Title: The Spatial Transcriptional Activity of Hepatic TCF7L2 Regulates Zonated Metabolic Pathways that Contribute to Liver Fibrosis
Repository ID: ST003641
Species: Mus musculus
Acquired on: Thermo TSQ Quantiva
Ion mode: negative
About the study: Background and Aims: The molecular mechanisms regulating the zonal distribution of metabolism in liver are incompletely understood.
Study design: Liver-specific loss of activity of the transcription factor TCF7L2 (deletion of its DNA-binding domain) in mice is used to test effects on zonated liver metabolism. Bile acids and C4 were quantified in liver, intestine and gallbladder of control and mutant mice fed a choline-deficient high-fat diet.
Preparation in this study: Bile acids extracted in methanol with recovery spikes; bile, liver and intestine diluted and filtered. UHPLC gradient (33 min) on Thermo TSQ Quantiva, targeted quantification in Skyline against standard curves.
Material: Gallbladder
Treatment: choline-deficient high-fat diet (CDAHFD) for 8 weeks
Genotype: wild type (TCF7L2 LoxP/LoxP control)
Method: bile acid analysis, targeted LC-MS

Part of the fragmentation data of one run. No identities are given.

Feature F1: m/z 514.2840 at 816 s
```
514.2840|100.0
```

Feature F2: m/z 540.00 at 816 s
```
540.0000|100.0
```

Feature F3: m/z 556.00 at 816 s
```
556.0000|100.0
```

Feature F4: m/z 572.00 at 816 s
```
572.0000|100.0
```

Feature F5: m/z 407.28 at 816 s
```
407.2800|100.0
```

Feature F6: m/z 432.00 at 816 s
```
432.0000|100.0
```

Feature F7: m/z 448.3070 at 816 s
```
448.3070|100.0
```

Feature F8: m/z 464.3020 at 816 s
```
464.3020|100.0
```

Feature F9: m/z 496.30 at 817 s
```
496.3000|100.0
```

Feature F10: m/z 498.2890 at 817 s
```
498.2890|100.0
```

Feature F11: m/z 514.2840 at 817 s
```
514.2840|100.0
```

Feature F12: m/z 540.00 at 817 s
```
540.0000|100.0
```
